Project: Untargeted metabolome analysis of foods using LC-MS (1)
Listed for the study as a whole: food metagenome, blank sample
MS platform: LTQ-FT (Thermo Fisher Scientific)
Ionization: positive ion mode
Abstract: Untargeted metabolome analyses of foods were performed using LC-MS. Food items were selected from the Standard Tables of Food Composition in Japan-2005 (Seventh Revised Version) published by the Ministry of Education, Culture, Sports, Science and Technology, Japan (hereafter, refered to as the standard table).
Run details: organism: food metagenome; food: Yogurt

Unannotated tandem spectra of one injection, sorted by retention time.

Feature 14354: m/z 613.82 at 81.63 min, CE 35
236.158=232
298.920=51
323.182=72
331.082=72
343.129=158
347.114=136
362.188=149
368.298=95
369.970=69
387.234=118
470.817=140
483.696=169
490.060=85
495.537=116
500.465=244
520.903=76
525.208=264
539.279=185
541.626=114
545.698=62
570.326=239
574.827=636
583.422=56
585.906=163
595.267=999
596.140=631
597.422=171
604.515=189

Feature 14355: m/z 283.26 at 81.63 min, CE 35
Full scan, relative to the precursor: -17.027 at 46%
94.948=29
101.015=32
109.065=55
114.905=21
121.049=29
122.996=45
133.020=31
134.901=20
138.902=34
149.003=66
163.135=41
165.182=41
167.171=25
177.023=40
181.146=16
183.237=41
205.088=58
207.109=22
221.135=24
223.201=32
224.830=100
229.225=19
236.243=22
237.147=33
239.062=74
241.153=27
247.262=295
265.154=999

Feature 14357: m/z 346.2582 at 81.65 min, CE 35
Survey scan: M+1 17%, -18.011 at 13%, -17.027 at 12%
106.919=50
132.841=57
141.019=79
164.900=48
183.006=52
193.210=178
196.976=107
199.092=96
210.998=125
213.051=95
225.250=77
235.264=138
251.162=132
253.057=189
255.280=56
256.275=60
265.188=136
275.241=328
279.301=190
293.266=215
297.015=163
305.024=68
311.284=46
315.154=59
325.150=63
326.149=172
328.236=999
329.226=500

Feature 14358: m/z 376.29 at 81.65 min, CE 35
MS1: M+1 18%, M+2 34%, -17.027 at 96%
121.869=66
162.009=41
163.185=67
185.105=117
187.910=19
195.095=21
223.051=37
251.198=11
268.158=50
300.240=44
317.342=27
326.713=31
328.242=82
341.347=803
345.245=47
358.410=700
359.188=999
361.714=124

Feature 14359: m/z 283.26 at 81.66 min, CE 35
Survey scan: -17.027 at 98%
94.913=46
96.953=19
100.901=24
111.149=17
125.078=37
127.018=16
132.905=16
135.157=58
149.170=93
155.090=69
164.955=26
167.189=20
170.987=18
177.057=76
183.082=55
189.016=17
192.892=16
194.924=18
196.789=18
206.924=23
219.158=49
223.273=50
225.163=88
237.082=97
239.172=76
247.277=394
260.197=26
265.195=999

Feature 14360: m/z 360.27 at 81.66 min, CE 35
122.887=40
135.029=38
141.180=72
146.870=44
151.141=197
156.844=50
160.178=73
165.158=98
178.999=76
182.853=98
187.222=37
193.098=80
199.082=57
205.123=38
209.264=63
211.183=112
215.229=110
221.155=41
227.232=99
233.210=102
248.312=37
289.127=54
293.162=73
310.926=302
324.843=237
328.891=85
342.354=999
343.298=117

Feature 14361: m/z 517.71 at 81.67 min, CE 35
199.114=514
224.280=391
257.164=672
327.385=274
329.405=374
352.430=259
355.306=308
374.965=159
404.340=507
427.733=867
429.095=967
433.165=704
443.101=701
447.541=229
450.131=427
455.062=325
457.465=423
459.384=361
468.397=275
471.396=999
472.899=806
481.926=408
499.363=944
500.595=549

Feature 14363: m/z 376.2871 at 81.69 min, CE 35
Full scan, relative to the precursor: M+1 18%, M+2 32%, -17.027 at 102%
140.946=41
150.950=186
153.107=73
226.942=68
228.912=70
231.042=86
249.228=108
277.305=41
280.186=36
282.968=140
293.338=78
295.226=76
300.258=42
309.023=70
310.858=37
323.138=43
326.906=615
328.365=271
331.305=42
335.073=66
337.972=40
339.241=58
340.127=142
341.299=999
345.086=165
357.389=98
358.229=476
359.000=554

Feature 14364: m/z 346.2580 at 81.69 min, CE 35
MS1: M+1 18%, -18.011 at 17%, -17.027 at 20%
127.078=142
140.885=155
149.109=70
167.068=154
177.113=176
189.210=246
191.182=70
193.124=83
197.118=115
199.205=127
211.146=219
216.972=84
223.196=275
235.257=269
237.160=169
239.084=162
251.315=128
253.146=150
254.986=130
270.057=88
275.176=493
279.238=311
293.208=395
297.301=156
311.221=199
314.957=451
328.195=837
329.125=999

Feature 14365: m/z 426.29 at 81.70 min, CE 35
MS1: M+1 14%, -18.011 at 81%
144.847=28
165.086=20
175.217=38
183.052=65
193.203=48
225.239=91
240.778=54
253.124=33
272.841=54
281.093=238
296.321=50
300.859=26
308.262=29
312.941=63
322.116=39
323.080=26
363.149=23
373.391=83
377.241=115
379.876=38
383.211=40
385.278=121
392.112=31
407.376=321
408.194=999
408.888=146
411.382=183
417.035=46

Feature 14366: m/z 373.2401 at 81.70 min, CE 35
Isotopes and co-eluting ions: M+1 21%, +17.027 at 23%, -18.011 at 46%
142.982=40
156.851=25
160.846=42
170.989=40
173.216=34
203.178=31
207.184=29
239.258=48
251.066=69
253.118=29
271.181=55
279.243=534
280.938=204
283.031=24
295.138=49
299.173=65
311.268=24
313.152=27
327.053=78
332.204=28
337.231=250
339.317=68
342.012=47
345.140=51
352.426=54
355.223=999
356.097=105
357.349=34

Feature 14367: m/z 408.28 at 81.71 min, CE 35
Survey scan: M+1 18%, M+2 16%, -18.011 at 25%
147.122=228
156.924=100
170.902=83
182.837=177
219.042=294
227.070=229
240.063=129
241.203=71
243.079=139
257.117=206
266.976=73
281.251=133
291.358=157
299.056=144
323.118=637
332.171=137
334.252=156
337.340=124
341.271=652
353.994=78
355.419=196
359.131=221
367.144=123
372.382=130
373.085=209
377.976=206
390.310=999
391.018=704

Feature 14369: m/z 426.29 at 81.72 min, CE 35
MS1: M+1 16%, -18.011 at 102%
147.075=44
158.087=28
163.125=20
219.236=24
236.904=29
263.292=20
281.317=74
285.174=19
289.288=26
317.377=26
328.695=27
332.068=90
338.296=12
351.969=58
356.967=160
360.790=112
375.096=26
380.219=107
383.408=31
384.994=75
390.809=85
393.316=23
402.419=58
407.422=777
408.200=999
409.178=303
411.485=17

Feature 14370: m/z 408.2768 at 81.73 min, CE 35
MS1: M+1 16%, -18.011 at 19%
152.818=26
161.197=37
184.065=22
210.212=30
213.239=106
215.172=41
228.988=22
239.193=61
241.224=106
243.247=82
257.242=153
261.160=28
264.953=40
276.123=43
282.900=35
295.230=42
327.004=73
341.321=358
342.894=155
345.376=31
347.115=95
351.059=110
355.426=22
367.239=36
373.252=84
382.980=24
390.353=999
391.297=314

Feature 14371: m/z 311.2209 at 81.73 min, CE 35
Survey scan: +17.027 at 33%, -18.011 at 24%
99.108=11
155.047=12
168.991=13
181.151=13
195.040=33
197.167=10
207.157=20
211.215=14
213.209=11
225.001=13
227.166=16
235.050=11
237.118=16
253.057=69
265.219=48
267.160=24
269.936=38
275.214=154
283.158=27
293.228=999

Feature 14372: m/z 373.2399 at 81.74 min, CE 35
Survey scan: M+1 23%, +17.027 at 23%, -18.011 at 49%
166.882=80
171.022=37
173.116=50
175.085=34
187.060=54
211.216=56
225.256=50
234.054=30
236.262=29
259.240=36
265.210=81
277.330=33
279.159=608
280.859=254
283.249=121
313.210=27
324.192=83
327.018=69
329.152=71
331.755=56
337.333=106
341.300=39
342.054=31
345.360=41
351.865=99
354.813=628
355.431=999
363.959=153

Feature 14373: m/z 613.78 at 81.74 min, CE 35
240.977=129
255.022=353
259.123=73
308.367=174
312.057=172
351.271=132
359.012=314
376.905=98
383.239=105
389.003=339
401.321=121
411.385=351
428.492=248
445.467=187
463.169=178
491.497=204
497.569=97
499.581=80
515.128=188
538.695=74
555.896=320
560.650=143
561.702=687
564.294=117
577.395=228
580.726=111
595.329=675
596.280=999

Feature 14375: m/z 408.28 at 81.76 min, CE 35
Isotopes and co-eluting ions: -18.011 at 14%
147.020=61
171.146=27
195.034=22
209.208=37
225.060=90
240.929=21
243.269=41
253.074=35
257.038=35
271.300=42
285.313=26
292.184=31
297.321=36
306.932=20
341.223=465
345.178=33
347.025=33
350.364=76
359.196=225
366.173=38
367.020=25
372.742=120
377.002=27
390.225=999
391.216=297
398.658=66
399.354=37
400.044=24

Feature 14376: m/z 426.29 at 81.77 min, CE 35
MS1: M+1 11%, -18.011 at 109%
133.091=18
174.971=11
189.070=19
197.049=32
216.080=16
256.094=26
265.262=47
267.307=37
281.098=55
295.332=14
325.180=12
327.395=19
368.316=15
377.391=45
380.332=47
383.722=28
385.144=26
390.268=27
391.130=84
392.345=11
395.207=42
400.973=14
405.693=16
407.322=275
408.318=999
409.135=67
411.326=99

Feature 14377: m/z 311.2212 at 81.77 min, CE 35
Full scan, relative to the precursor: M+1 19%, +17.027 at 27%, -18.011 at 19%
111.063=12
139.102=13
155.079=16
177.168=15
183.062=19
186.109=14
193.114=24
205.210=12
209.142=20
213.148=12
225.198=13
239.034=19
241.069=19
251.279=12
253.098=73
275.283=95
283.238=57
293.135=999

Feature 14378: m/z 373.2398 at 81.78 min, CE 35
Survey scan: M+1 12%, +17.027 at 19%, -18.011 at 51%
110.890=93
117.028=35
131.112=125
157.196=151
160.991=58
176.792=31
187.159=69
195.040=40
213.012=96
215.244=104
239.008=71
251.056=69
265.258=364
269.291=63
279.330=354
299.309=25
301.202=35
303.694=105
315.274=88
325.193=25
327.362=63
329.312=44
331.946=137
341.698=91
354.355=33
355.330=999
357.145=49
364.774=234

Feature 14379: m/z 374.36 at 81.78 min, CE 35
118.001=31
122.127=77
122.920=16
172.978=21
182.864=20
196.943=15
229.013=17
231.091=16
237.152=27
239.193=16
244.734=20
256.086=15
266.169=31
280.331=44
297.194=30
303.339=15
310.023=15
312.341=27
321.337=19
325.111=44
327.838=25
333.154=26
338.366=154
339.223=29
343.124=81
356.402=999
357.274=46
358.281=46

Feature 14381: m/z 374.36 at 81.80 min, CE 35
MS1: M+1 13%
118.074=21
121.974=36
174.818=18
210.981=13
212.177=11
249.084=14
279.306=13
293.133=18
294.880=12
312.374=68
324.754=27
326.404=999
330.342=11
339.345=20
346.730=12
356.437=611
357.278=30
365.004=22

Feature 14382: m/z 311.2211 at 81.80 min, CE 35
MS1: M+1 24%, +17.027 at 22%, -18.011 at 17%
109.069=13
121.155=11
138.972=21
140.956=16
143.030=11
167.093=13
169.189=25
172.786=14
180.955=28
194.979=24
211.183=16
225.252=21
229.156=21
239.172=26
253.211=48
257.181=14
265.229=37
275.252=100
283.190=30
293.254=999

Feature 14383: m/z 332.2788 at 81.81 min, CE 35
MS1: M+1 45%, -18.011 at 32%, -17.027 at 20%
152.910=42
165.090=159
168.995=42
172.089=56
175.128=60
178.962=42
182.912=223
213.095=155
226.233=86
226.969=90
237.113=105
241.129=42
243.267=70
269.260=50
270.284=78
278.957=478
283.290=244
287.111=34
290.906=179
297.106=556
305.273=184
314.168=335
314.932=999
320.138=115

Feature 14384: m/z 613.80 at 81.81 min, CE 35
177.151=47
191.903=52
208.876=51
253.012=34
284.853=55
312.198=72
355.054=30
384.330=37
393.444=91
399.128=37
405.236=87
407.165=40
450.995=250
493.360=100
498.221=158
506.238=115
519.051=75
536.073=102
538.592=70
541.588=76
555.465=124
558.822=63
560.264=222
566.917=113
570.489=40
572.177=204
596.259=999
597.234=44

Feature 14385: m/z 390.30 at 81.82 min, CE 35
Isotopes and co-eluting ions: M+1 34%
220.909=13
240.222=12
313.196=10
323.229=17
341.249=999
355.290=77
359.139=106
372.214=16
373.013=28
380.849=15

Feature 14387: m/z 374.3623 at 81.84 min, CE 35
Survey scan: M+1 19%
118.012=14
122.031=36
123.124=11
174.165=35
198.146=12
279.798=11
289.061=22
296.719=10
311.234=12
312.376=49
315.323=13
321.252=25
325.116=50
330.221=10
338.368=141
343.129=11
356.433=999
357.385=22

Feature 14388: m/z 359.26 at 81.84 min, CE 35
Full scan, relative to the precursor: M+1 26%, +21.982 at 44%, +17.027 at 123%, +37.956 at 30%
224.170=12
225.085=11
239.082=20
251.298=148
265.316=82
305.339=11
314.698=12
317.872=35
341.140=999
342.105=15

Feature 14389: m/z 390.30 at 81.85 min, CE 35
295.348=29
300.143=18
341.368=999
355.275=22
358.913=105
372.199=44
373.185=17

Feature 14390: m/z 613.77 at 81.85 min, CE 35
221.060=173
315.373=338
327.218=146
339.165=139
383.355=102
391.903=196
416.394=267
419.397=88
423.274=87
465.690=185
484.093=124
485.400=201
515.279=193
525.540=148
535.983=57
566.953=186
568.000=72
577.253=204
578.289=215
595.224=390
596.299=763
604.929=999

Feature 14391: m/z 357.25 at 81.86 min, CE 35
123.095=16
170.043=11
189.213=37
215.094=21
229.042=24
241.241=20
263.153=59
275.032=11
286.000=13
308.211=36
316.179=49
325.777=42
337.862=10
339.313=999

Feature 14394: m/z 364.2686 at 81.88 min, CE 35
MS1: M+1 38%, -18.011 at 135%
113.073=452
122.907=95
134.968=151
136.973=190
146.825=63
151.013=108
169.089=151
170.895=114
173.135=69
175.181=226
191.110=96
194.904=203
211.117=89
222.873=181
231.280=159
236.196=129
238.249=283
297.313=109
301.123=121
305.083=104
314.332=100
315.279=494
318.981=108
323.206=299
328.061=321
332.011=381
346.217=999
347.259=616

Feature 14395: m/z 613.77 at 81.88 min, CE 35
239.110=161
262.947=82
327.234=72
337.277=61
361.310=104
379.378=114
409.240=93
424.980=44
441.485=38
453.152=110
481.860=90
497.424=245
524.659=158
559.693=417
568.305=65
582.357=180
587.572=153
595.270=999
596.185=991

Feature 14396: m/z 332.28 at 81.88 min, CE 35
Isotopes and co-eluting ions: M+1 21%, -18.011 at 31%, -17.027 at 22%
122.884=136
132.902=643
141.154=224
149.087=187
150.837=90
155.088=371
166.989=109
178.040=108
183.087=99
209.215=179
223.010=186
229.863=259
239.869=203
246.839=205
253.100=99
254.933=296
255.803=335
265.207=99
268.851=357
279.224=533
281.014=336
283.023=216
286.051=360
290.059=476
296.237=245
297.178=308
310.196=238
315.211=999

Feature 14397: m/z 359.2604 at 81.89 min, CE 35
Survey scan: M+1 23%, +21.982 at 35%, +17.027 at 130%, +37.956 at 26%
111.078=50
119.082=141
132.969=49
173.095=146
175.167=91
210.945=87
214.838=47
233.144=43
234.006=119
235.202=40
236.885=70
241.234=166
247.308=46
251.273=74
252.948=37
257.297=76
273.148=75
275.196=156
296.967=82
302.349=35
306.295=67
311.294=206
323.696=43
324.883=42
329.103=38
332.384=151
342.255=999
343.090=362

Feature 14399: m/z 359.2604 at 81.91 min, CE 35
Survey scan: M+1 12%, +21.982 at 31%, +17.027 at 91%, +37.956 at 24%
159.194=15
173.109=12
233.187=21
251.244=200
263.274=11
265.298=110
310.236=13
313.049=11
317.728=23
323.105=19
331.085=12
341.128=999
342.114=14

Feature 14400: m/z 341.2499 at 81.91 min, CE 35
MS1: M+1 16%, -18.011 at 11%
159.105=14
170.937=12
228.923=13
247.292=12
294.240=14
307.090=41
325.282=999

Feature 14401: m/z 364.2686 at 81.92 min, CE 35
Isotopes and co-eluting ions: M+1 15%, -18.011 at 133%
112.965=123
134.842=69
137.122=171
151.136=116
165.026=61
181.080=167
192.087=66
199.241=90
203.047=105
235.205=109
237.054=90
257.199=126
272.812=51
278.117=90
280.767=47
282.851=91
295.112=200
300.970=134
305.298=622
316.395=166
318.335=87
323.189=80
328.347=353
329.350=203
335.312=116
345.981=823
346.987=999
351.346=178

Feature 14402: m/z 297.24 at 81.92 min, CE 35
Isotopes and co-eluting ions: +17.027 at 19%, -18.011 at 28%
139.062=13
152.874=10
160.972=11
169.030=18
178.965=13
183.037=18
197.052=45
211.137=25
212.924=11
237.143=12
239.123=53
251.180=17
257.204=12
261.278=23
279.216=999

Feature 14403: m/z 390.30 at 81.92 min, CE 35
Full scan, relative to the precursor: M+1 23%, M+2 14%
323.067=14
341.341=999
355.279=22
359.269=74
362.098=12
373.259=11
378.220=16

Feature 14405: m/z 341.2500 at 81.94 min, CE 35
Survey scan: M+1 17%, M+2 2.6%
120.996=16
135.124=20
143.066=17
147.090=19
149.037=15
163.101=14
171.105=12
175.036=16
176.888=12
187.111=16
191.121=10
210.870=10
217.160=17
231.148=25
245.169=14
295.110=14
305.299=28
323.261=999

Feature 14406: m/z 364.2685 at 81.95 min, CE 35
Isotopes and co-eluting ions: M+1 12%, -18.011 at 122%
106.890=97
120.955=78
123.122=81
136.888=74
149.127=58
152.836=89
183.037=45
191.066=64
202.938=56
213.027=54
219.249=117
225.080=66
241.970=121
279.278=59
297.313=70
305.156=655
308.263=63
311.075=50
314.905=148
318.917=47
319.733=45
328.245=118
329.241=177
333.156=98
336.305=65
346.278=966
347.181=999
355.665=64

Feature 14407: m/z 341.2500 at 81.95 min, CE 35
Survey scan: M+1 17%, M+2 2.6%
247.198=20
283.237=10
294.165=39
307.193=65
325.250=999
326.264=26

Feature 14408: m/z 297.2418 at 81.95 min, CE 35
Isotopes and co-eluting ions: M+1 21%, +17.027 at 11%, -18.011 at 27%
96.859=20
109.013=10
122.896=21
134.902=12
138.948=24
160.981=11
183.160=34
197.021=39
219.243=17
221.194=13
222.864=16
225.197=27
237.229=24
239.127=101
243.193=26
248.982=12
255.262=27
261.291=44
269.323=14
279.145=999

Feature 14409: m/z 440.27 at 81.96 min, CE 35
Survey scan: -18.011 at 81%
153.059=149
175.200=235
191.062=195
209.146=68
211.161=102
241.289=98
254.973=60
258.208=71
293.145=73
295.106=466
300.299=300
325.169=120
351.706=100
353.049=102
353.677=164
370.992=241
375.701=64
378.978=70
384.345=417
394.338=159
397.233=79
404.708=795
408.906=179
411.106=136
421.486=920
422.389=999
425.222=106
431.258=338

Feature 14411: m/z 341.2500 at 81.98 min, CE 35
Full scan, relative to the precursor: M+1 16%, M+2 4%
109.017=10
121.024=17
135.135=27
146.946=21
161.004=24
175.112=10
247.197=65
305.269=28
323.260=999

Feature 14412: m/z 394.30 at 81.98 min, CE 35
156.950=137
185.229=121
201.095=196
215.140=52
229.270=94
230.188=58
245.100=111
257.219=102
259.842=81
278.289=83
282.942=25
295.107=34
309.292=51
316.221=25
323.033=93
332.344=81
345.382=59
348.343=43
376.289=999
377.211=88
390.865=28

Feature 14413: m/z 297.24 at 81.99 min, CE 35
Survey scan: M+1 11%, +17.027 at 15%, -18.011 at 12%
123.101=27
124.953=10
154.980=15
169.094=18
196.920=17
199.070=18
212.968=18
219.157=17
221.026=26
223.134=14
225.038=15
227.123=13
235.177=17
237.155=15
239.094=73
251.223=15
253.271=27
255.169=20
257.134=27
261.224=43
278.699=50
279.334=999
281.252=43

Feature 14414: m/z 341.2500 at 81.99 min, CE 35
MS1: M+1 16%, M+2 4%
146.942=13
245.189=10
256.067=17
269.213=13
280.087=10
283.930=13
294.250=20
307.293=72
325.246=999
325.863=12

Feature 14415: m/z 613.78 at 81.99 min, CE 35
248.947=120
260.175=61
279.161=68
283.258=64
297.201=137
298.986=83
310.897=123
312.891=144
351.421=94
389.442=36
390.900=122
393.210=39
418.138=167
469.026=29
508.296=110
509.153=81
515.387=229
553.312=98
564.685=36
567.213=307
578.462=282
581.559=70
590.042=114
595.696=494
596.395=999
597.032=172
600.935=30
